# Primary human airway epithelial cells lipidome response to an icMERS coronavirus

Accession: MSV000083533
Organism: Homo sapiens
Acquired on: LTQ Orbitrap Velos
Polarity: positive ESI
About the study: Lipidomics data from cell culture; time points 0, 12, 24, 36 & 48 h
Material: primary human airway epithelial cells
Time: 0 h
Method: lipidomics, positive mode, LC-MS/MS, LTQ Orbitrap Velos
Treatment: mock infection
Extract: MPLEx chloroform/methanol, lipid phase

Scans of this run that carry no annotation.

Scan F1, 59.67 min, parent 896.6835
<productMz>294.0550 336.1667 558.4792 702.7175 711.8284 765.8500 774.8457 820.7313 836.6260 837.7664 838.8190 853.5743 878.9199 879.9785</productMz>
<y>43 8 8 29 80 10 8 7 17 13 100 11 34 19</y>

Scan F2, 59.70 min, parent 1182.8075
<productMz>283.1528 388.4507 526.0795 579.1610 679.0161 696.8449 840.7653 858.8389 922.9728 1020.8727 1053.1686 1088.9392 1159.7020 1165.0183</productMz>
<y>15 19 18 17 17 100 38 74 18 37 25 21 18 71</y>

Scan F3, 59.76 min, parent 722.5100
<productMz>184.0182 184.9985 186.0826 580.6593 581.7226 663.5740</productMz>
<y>100 24 4 5 11 6</y>

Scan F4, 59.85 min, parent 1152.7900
<productMz>486.3711 629.7834 666.6382 828.7676 832.1613 904.0386 905.0454 933.0305 977.8909 990.0682 990.8916 1133.5609 1135.1827 1136.8350</productMz>
<y>45 55 52 41 44 57 52 37 60 42 64 56 100 81</y>

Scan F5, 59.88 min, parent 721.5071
<productMz>184.0825 185.0345 579.7496 580.6389</productMz>
<y>100 10 20 83</y>

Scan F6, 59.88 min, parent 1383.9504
<productMz>524.2349 529.3992 643.0890 748.5270 895.7622 903.9572 946.5315 983.1080 1019.1473 1115.7903 1254.1826 1286.2496 1332.8025 1369.3523</productMz>
<y>44 100 46 68 46 77 51 42 69 44 59 42 52 57</y>

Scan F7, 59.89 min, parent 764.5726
<productMz>102.1279 184.0735 185.0773 186.0776 252.2688 264.2689</productMz>
<y>100 85 21 11 5 35</y>

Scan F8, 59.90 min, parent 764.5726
<productMz>184.0363 185.0396 186.0974 264.2514 390.3977 444.3809 579.6647 584.6414 586.7524 602.6251 663.6091 664.4757 665.5018</productMz>
<y>73 23 11 41 5 5 5 100 16 35 13 6 10</y>

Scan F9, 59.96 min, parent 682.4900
<productMz>386.6844 528.5447 537.6107 562.6512 582.6727 584.5355 598.6671 628.7262 646.6397 664.7300 665.5657</productMz>
<y>4 4 5 9 8 5 4 4 10 100 73</y>

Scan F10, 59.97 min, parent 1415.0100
<productMz>398.7429 587.6096 659.7568 764.3472 876.1753 933.5334 1014.0349 1098.7081 1161.5300 1176.0411 1246.9923 1327.7211 1340.5795 1354.6302</productMz>
<y>36 30 33 33 45 33 29 61 37 78 100 30 54 36</y>

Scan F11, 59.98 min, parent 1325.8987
<productMz>439.2832 495.4009 551.4828 607.4281 663.5119 664.4048</productMz>
<y>9 21 20 34 100 4</y>

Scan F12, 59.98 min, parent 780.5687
<productMz>388.3334 389.3270 390.4039 391.3603 392.3304 393.3178 394.3636 417.2603 418.4196 600.7228 639.6912 721.5355 737.5743 762.7665</productMz>
<y>30 39 51 42 51 35 38 26 33 36 100 29 19 46</y>

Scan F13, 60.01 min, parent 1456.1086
<productMz>339.3652 364.3677 365.3336 390.3694 587.7026 710.6371 728.6620 754.7164 950.7626 976.8990</productMz>
<y>5 7 4 17 15 6 100 10 6 13</y>

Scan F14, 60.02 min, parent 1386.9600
<productMz>409.7065 475.8667 488.3297 562.6760 710.2867 979.6766 1035.0067 1096.0295 1117.6788 1133.0052 1218.5199 1252.6061 1322.0929 1336.1816</productMz>
<y>34 37 45 34 37 29 31 29 64 47 27 56 31 100</y>

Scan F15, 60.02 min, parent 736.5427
<productMz>125.0001 184.0735 185.0772 186.0776 292.3002 495.2629</productMz>
<y>5 73 18 7 100 11</y>

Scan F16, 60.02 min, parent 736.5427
<productMz>184.0451 185.1011 186.0837 292.2947 428.3826 446.3024 607.7197 663.5034 664.5983 718.5094</productMz>
<y>36 8 7 75 4 6 6 100 5 4</y>

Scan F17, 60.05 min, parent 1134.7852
<productMz>547.4104 617.6831 618.7636 628.8688 629.7522 630.7998 632.0085 646.8462 647.7793 648.7587 791.7015 972.9023 1099.0674 1116.3135</productMz>
<y>11 17 20 38 39 75 18 50 90 100 13 24 16 17</y>

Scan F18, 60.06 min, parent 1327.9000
<productMz>495.4367 496.3891 497.3546 551.4988 552.5341 553.3917 607.5226 608.5262 609.5106 663.5752 664.6018 665.6365</productMz>
<y>21 32 18 20 16 8 24 52 27 81 100 80</y>

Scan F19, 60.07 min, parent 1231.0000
<productMz>235.1784 511.6718 516.5345 539.6152 618.7421 790.7976 794.4355 858.0029 988.1826 1027.5958 1038.8729 1147.2408 1195.5588 1213.0901</productMz>
<y>28 44 39 35 48 41 53 45 31 30 34 33 100 51</y>

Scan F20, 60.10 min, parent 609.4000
<productMz>439.2096 440.2053 441.2114 496.2696 497.2725 552.3360 553.3353</productMz>
<y>4 16 24 49 100 5 30</y>

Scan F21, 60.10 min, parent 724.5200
<productMz>184.1010 186.1636 361.2742 364.2715 386.3840 390.3672 600.6541 663.5454 664.5620 665.5171 666.3594 681.6025 682.4349 706.7692</productMz>
<y>16 6 9 19 7 6 8 29 23 84 6 100 7 7</y>

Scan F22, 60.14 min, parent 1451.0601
<productMz>364.4248 563.7359 564.6094 605.5664 606.5944 607.6509 608.7345 704.4219 705.6904 746.6439 747.6484 748.7267 761.5553 971.3507</productMz>
<y>25 21 14 20 100 47 29 25 24 27 34 27 18 12</y>

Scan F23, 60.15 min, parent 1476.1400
<productMz>390.3597 589.6140 605.6584 606.6511 607.6390 728.5946 729.6349 730.7249 746.6888 747.6520 748.7233 971.0460 995.9773 996.9740</productMz>
<y>10 10 82 100 47 29 47 41 49 57 35 9 10 12</y>

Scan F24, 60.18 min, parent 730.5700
<productMz>339.3198 340.4175 341.3193 364.2712 365.2812 366.3039 367.3552 390.2968 391.2910 392.2956 393.3647 589.5996 711.6865 712.6002</productMz>
<y>14 19 13 47 63 47 12 67 100 63 13 92 11 45</y>

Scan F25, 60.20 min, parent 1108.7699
<productMz>250.8334 261.1077 498.6843 506.3918 573.8553 604.7485 621.5947 622.7465 682.5438 698.9062 735.6049 783.4532 1049.7832 1090.8330</productMz>
<y>31 27 34 32 32 59 60 100 46 32 32 30 27 58</y>

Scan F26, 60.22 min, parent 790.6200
<productMz>184.0722 185.0421 186.0285 605.6505</productMz>
<y>100 27 9 10</y>

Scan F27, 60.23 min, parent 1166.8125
<productMz>342.2303 579.4178 633.5797 650.7535 662.8817 678.5749 680.6316 722.7939 784.8551 806.7404 849.7672 1005.0118 1049.5150 1148.8978</productMz>
<y>22 20 20 23 53 20 98 30 26 33 22 100 29 24</y>

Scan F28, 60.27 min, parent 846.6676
<productMz>184.0475 659.6609 660.6530 661.7754 787.8940 788.7800 828.8278</productMz>
<y>12 9 11 100 4 32 7</y>

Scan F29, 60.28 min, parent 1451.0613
<productMz>672.1156 704.8182 746.7744 803.0593 971.2261 995.4556 1034.7279 1094.4265 1121.5293 1131.0205 1200.1453 1248.0372 1361.0117 1432.7582</productMz>
<y>55 58 52 100 72 42 41 44 53 38 41 54 35 78</y>

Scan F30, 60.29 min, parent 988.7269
<productMz>646.7720 664.7354 808.7185 970.7802</productMz>
<y>27 4 14 100</y>

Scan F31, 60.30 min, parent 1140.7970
<productMz>344.0315 551.6097 554.1948 654.7905 695.9861 786.7164 798.7240 878.2792 879.0840 940.1040 979.0652 1043.0297 1122.9653 1131.0876</productMz>
<y>21 23 27 100 26 25 23 19 19 20 83 21 77 20</y>

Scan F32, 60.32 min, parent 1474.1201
<productMz>364.2671 390.4019 605.6223 728.6198 746.6211 968.9407 994.8868</productMz>
<y>7 12 100 49 58 6 10</y>

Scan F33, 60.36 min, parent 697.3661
<productMz>305.3345 323.3378 340.0690 678.9977 679.8740 680.5290</productMz>
<y>17 100 30 16 24 78</y>

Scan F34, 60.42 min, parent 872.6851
<productMz>124.9998 184.0735 307.2662 309.2791 495.2438 687.6284</productMz>
<y>4 100 4 39 6 11</y>

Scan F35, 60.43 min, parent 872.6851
<productMz>309.2623 687.6711 814.1545 814.8469 854.8385</productMz>
<y>13 100 5 14 4</y>

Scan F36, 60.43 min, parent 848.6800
<productMz>184.0086 185.0440 549.5100 663.7793 665.6498 707.7310 747.6177 788.7975 789.5974 790.6566 791.7990 812.7472 830.7727 831.5881</productMz>
<y>100 5 6 34 11 22 10 6 63 43 6 7 38 5</y>

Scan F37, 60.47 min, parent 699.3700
<productMz>323.3463 324.3374 325.3781 340.0692 341.0383 342.1115 680.8754 682.2822 682.9412</productMz>
<y>56 22 32 12 8 13 9 100 5</y>

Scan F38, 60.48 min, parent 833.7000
<productMz>184.0529 185.0634 186.0686 774.7097 815.8101</productMz>
<y>100 28 7 16 13</y>

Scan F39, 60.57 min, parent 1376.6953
<productMz>538.6711 678.4774 739.9462 747.6925 1010.9065 1020.7350 1038.8127 1072.3820 1134.0632 1173.1454 1201.2635 1233.3492 1252.2385 1368.5870</productMz>
<y>33 20 63 27 42 20 29 28 62 50 31 28 21 100</y>

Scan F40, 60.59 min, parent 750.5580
<productMz>120.9662 164.0084 184.0737 185.0773 186.0779 250.9635 361.2709 433.4092 441.2402 587.5401 607.5655 608.5585 609.5731 707.4982</productMz>
<y>20 38 100 36 40 7 10 6 13 10 9 9 31 33</y>

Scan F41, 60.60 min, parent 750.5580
<productMz>184.1372 361.4171 390.3096 412.3933 606.7285 607.6806 608.7051 609.6700 610.4294 626.7054 707.7040 732.7581</productMz>
<y>8 6 17 4 7 43 25 100 5 5 69 5</y>

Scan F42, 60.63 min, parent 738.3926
<productMz>266.2647 267.2990 292.3496 390.3818 400.4050 558.7401 576.7615 597.6362 663.5192 694.6677 695.5839 696.2118 720.7334</productMz>
<y>11 7 9 8 7 6 4 4 51 7 100 5 10</y>

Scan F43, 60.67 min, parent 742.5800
<productMz>339.2834 353.3011 378.2618 390.2959 404.3020 601.5464 724.6093</productMz>
<y>12 21 7 100 61 9 26</y>

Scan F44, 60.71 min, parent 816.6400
<productMz>184.0851 185.0717 186.0851 631.6764</productMz>
<y>100 33 7 30</y>

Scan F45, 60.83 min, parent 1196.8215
<productMz>565.4969 676.6270 691.6147 710.9235 731.7114 787.2656 789.3728 826.1056 836.9974 872.9120 1034.7417 1035.4545 1051.2611 1179.1605</productMz>
<y>20 18 22 100 46 29 32 19 25 54 25 18 21 69</y>

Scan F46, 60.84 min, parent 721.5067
<productMz>184.0735 185.0773 186.0777 371.0468 372.0506</productMz>
<y>100 18 10 54 25</y>

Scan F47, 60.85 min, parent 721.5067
<productMz>184.0907 185.0346 371.1162 372.1484 580.7897 581.7616 607.6431 663.5643 664.6821 704.8745 705.6364</productMz>
<y>77 23 100 33 7 13 4 38 5 7 11</y>

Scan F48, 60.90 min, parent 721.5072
<productMz>184.0693 185.1247 371.0512 580.6764</productMz>
<y>76 7 100 19</y>

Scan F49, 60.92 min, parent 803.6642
<productMz>184.0396 641.7384 662.6854 760.6545 785.7372</productMz>
<y>100 7 6 15 36</y>

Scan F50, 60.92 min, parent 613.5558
<productMz>279.2199 357.0847 358.1693 557.5334 577.5983 595.6153</productMz>
<y>22 5 4 16 7 100</y>

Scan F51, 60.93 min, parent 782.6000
<productMz>146.9819 184.0736 390.2777 391.3204 392.3240 393.3281 577.5185 599.5015 723.4925</productMz>
<y>39 100 6 24 44 31 13 38 32</y>

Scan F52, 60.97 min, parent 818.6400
<productMz>184.0735 185.0772 186.0781 187.0813</productMz>
<y>100 28 28 5</y>

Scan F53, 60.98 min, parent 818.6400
<productMz>184.0842 185.1421 186.1329 631.7056 632.7624 633.7040 759.6135 775.6858</productMz>
<y>31 10 8 5 6 100 25 8</y>

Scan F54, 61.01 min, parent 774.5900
<productMz>184.0593 631.6655 632.6829 633.6901</productMz>
<y>34 8 13 100</y>

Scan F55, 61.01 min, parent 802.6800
<productMz>183.9912 185.0583 186.1380 412.3725 617.7372 640.6700 661.7255 679.6580 759.6001 784.8210</productMz>
<y>33 8 5 8 6 54 24 4 100 10</y>

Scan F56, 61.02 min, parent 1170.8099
<productMz>544.7144 559.0148 605.5193 665.8813 666.8932 682.8388 683.9004 684.7667 685.6288 862.8903 1008.9088 1058.9973 1135.2626 1153.1810</productMz>
<y>50 76 48 47 82 43 73 99 62 47 100 45 57 58</y>

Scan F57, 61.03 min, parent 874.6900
<productMz>184.0703 687.5204 688.7744 689.7418 691.7024 712.7672 788.7500 789.8585 815.6868 816.6844 856.7697 857.9590</productMz>
<y>9 7 5 100 8 5 14 14 9 20 13 4</y>

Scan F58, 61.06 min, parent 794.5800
<productMz>120.9663 145.9977 146.9820 164.0085 184.0735 264.2688 589.5590 631.5669 653.5487 670.6111 735.5304 751.5250 794.5694</productMz>
<y>28 4 6 100 100 6 6 53 100 12 22 50 29</y>

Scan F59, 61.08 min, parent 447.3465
<productMz>141.0638 149.0000 289.1070 307.1947 429.4982 431.2887</productMz>
<y>51 5 100 28 5 9</y>

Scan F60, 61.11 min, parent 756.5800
<productMz>95.0864 184.0736 363.2902 364.2868 365.2687 366.2770 366.3083 367.3113 391.3214 392.3244 393.3279 615.5713</productMz>
<y>5 53 7 14 17 7 11 8 50 100 71 20</y>

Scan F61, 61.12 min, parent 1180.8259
<productMz>311.2689 385.0163 540.3475 559.2816 606.4017 692.9043 694.8408 723.0356 786.6876 837.6805 856.6825 1018.5343 1163.3242 1179.2126</productMz>
<y>58 75 81 89 50 76 52 51 75 75 63 100 96 79</y>

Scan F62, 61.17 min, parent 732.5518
<productMz>184.0386 283.2752 392.3282 393.3269 590.6824 591.6594 713.7024 714.7010</productMz>
<y>100 7 8 9 5 48 4 6</y>

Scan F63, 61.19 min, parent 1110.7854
<productMz>269.8152 478.9434 494.3541 506.2658 507.1584 522.4690 624.7582 937.2308 949.2068 1051.3417 1067.7948 1075.1212 1082.9398 1093.2649</productMz>
<y>35 37 32 61 43 27 27 47 41 40 25 38 33 100</y>

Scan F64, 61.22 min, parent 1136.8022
<productMz>282.2263 368.4294 631.6736 632.8196 650.7336 813.0035 845.7900 926.7841 964.7947 973.8319 974.9393 976.9020 1038.9675 1118.8538</productMz>
<y>9 10 16 12 100 20 16 12 9 11 29 12 8 16</y>

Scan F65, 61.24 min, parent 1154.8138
<productMz>403.1138 550.5087 551.3872 559.6061 668.8523 669.5052 740.6428 799.2483 828.6763 990.9963 992.9104 1107.8668 1111.1545 1136.9058</productMz>
<y>21 16 34 17 100 36 18 16 23 28 80 22 26 36</y>

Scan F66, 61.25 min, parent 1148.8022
<productMz>522.4766 544.4490 604.5385 642.8602 643.9222 644.7242 646.8311 660.8133 661.7698 662.7889 824.8005 986.8406 1119.0033 1130.9098</productMz>
<y>100 35 32 54 32 52 32 20 40 95 25 79 24 43</y>

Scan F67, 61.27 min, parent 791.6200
<productMz>184.0736 185.0773 186.0780</productMz>
<y>100 34 23</y>

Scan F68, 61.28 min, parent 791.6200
<productMz>183.9947 185.0213 186.0055 605.6562 606.6052</productMz>
<y>100 38 28 6 63</y>

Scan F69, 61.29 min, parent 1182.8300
<productMz>634.6528 678.7813 695.0197 812.8087 813.9752 841.8519 846.0509 856.7867 858.0668 1020.0081 1042.0952 1120.3040 1149.9540 1165.0317</productMz>
<y>19 28 25 20 28 22 26 25 40 23 22 23 20 100</y>

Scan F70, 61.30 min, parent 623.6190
<productMz>142.9638 207.8482 264.2695 265.2726 266.2570 276.0430 282.2796 283.2824 299.3036 300.2903 301.2934 341.3671 605.6032 623.6097</productMz>
<y>3 3 15 14 5 4 20 12 4 21 20 6 10 100</y>

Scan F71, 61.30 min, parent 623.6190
<productMz>264.2789 265.1971 282.1656 283.2030 300.3133 301.2515 340.3950 565.5901 567.4033 604.6595 605.7264 606.5597</productMz>
<y>9 5 10 6 15 6 6 100 17 10 38 10</y>

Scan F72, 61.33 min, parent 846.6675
<productMz>184.0858 659.6917 661.0276 661.6597 787.7679 788.7158 810.8665 828.7909 829.8784</productMz>
<y>7 7 11 100 8 41 7 8 5</y>

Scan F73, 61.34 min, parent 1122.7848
<productMz>465.3784 522.3934 616.7312 617.8127 618.7848 634.7903 635.6659 636.7144 637.3481 756.8180 894.0376 960.9196 1105.0782 1105.8280</productMz>
<y>34 100 38 82 56 94 52 51 29 23 24 55 63 24</y>

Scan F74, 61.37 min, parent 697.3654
<productMz>323.3329 340.0182 678.7979 680.3063</productMz>
<y>100 20 41 92</y>

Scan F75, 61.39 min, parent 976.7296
<productMz>338.3185 372.0432 634.6713 652.7869 796.8162 814.8290 958.7493 959.7112</productMz>
<y>4 4 29 4 24 6 100 8</y>

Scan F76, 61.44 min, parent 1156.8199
<productMz>436.3961 522.6810 528.1897 554.3913 556.6111 568.2935 582.4935 669.7036 994.9351 995.8563 1097.4741 1113.8513 1116.1355 1139.0653</productMz>
<y>18 23 14 28 14 17 15 30 100 91 17 21 14 79</y>

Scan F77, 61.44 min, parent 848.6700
<productMz>184.0736 185.0777 707.5956 848.6602</productMz>
<y>33 2 2 100</y>

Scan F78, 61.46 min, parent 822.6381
<productMz>184.1017 556.4573 639.6788 642.7157 660.7570 681.6680 762.8309 763.6833 779.7303 804.6202</productMz>
<y>100 16 5 10 7 77 6 57 10 5</y>

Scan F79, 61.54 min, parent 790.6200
<productMz>184.0144 185.0325 186.0091 605.6156</productMz>
<y>100 24 10 44</y>

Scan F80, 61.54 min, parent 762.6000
<productMz>184.0447 185.0334 186.0523 292.2795 577.5997 621.6572</productMz>
<y>100 13 4 6 7 29</y>

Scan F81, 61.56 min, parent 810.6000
<productMz>146.9820 184.0736 252.2687 253.2727 264.2691 265.2724 266.2756 605.5507 627.5335 630.6110 632.6246 751.5246 810.5988</productMz>
<y>59 100 5 5 30 31 7 25 63 15 6 41 25</y>

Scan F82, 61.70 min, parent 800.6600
<productMz>184.0714 184.9997 657.7358 658.7365 659.7068 782.8027</productMz>
<y>34 5 7 13 100 7</y>

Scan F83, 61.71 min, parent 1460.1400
<productMz>339.4000 364.3560 367.3542 392.3255 589.7382 712.7666 729.7556 730.7125 952.9216 980.8439</productMz>
<y>7 10 6 19 15 6 6 100 13 22</y>

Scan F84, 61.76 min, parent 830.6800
<productMz>184.0425 184.9774 645.6630 650.7555 668.8228 772.6917 812.7585</productMz>
<y>100 18 25 4 12 6 55</y>

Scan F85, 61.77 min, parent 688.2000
<productMz>149.0451 151.0418 221.0847 225.0436 227.0396 283.2635 287.0071 343.0159 357.0677 359.0312 360.0296 361.0266 362.0272 363.0254</productMz>
<y>57 26 32 36 26 28 33 34 30 26 37 100 45 37</y>

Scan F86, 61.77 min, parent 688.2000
<productMz>283.2538 343.0187 344.0456 356.1105 357.0682 358.0949 359.1220 429.1429 430.1704 431.1207 432.0957 433.1008 670.8989 671.7081</productMz>
<y>21 17 8 7 20 9 9 15 27 100 59 85 7 7</y>

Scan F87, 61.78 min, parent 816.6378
<productMz>184.0736 185.0772 186.0779</productMz>
<y>100 27 18</y>

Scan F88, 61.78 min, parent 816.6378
<productMz>184.0268 185.0205 186.0939 631.6476 632.6776 759.1605 799.7869</productMz>
<y>67 19 18 12 100 6 8</y>

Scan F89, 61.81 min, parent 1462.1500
<productMz>339.3381 364.3663 365.2678 392.3007 393.3502 589.7335 591.7430 713.6431 730.6952 731.6599 732.7231 955.0161 981.9880 982.9917</productMz>
<y>11 14 9 34 17 9 16 9 68 100 47 14 17 28</y>

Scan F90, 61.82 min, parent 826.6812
<productMz>184.0425 184.9290 683.6777 684.7009 685.6748 767.6272 808.7926</productMz>
<y>96 12 8 11 100 75 20</y>

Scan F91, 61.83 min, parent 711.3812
<productMz>292.3253 319.3575 336.7620 337.3821 340.0569 590.6582 591.7255 612.6909 665.7781 692.7898 693.9459 694.5687</productMz>
<y>8 20 7 100 30 12 4 10 5 25 36 50</y>
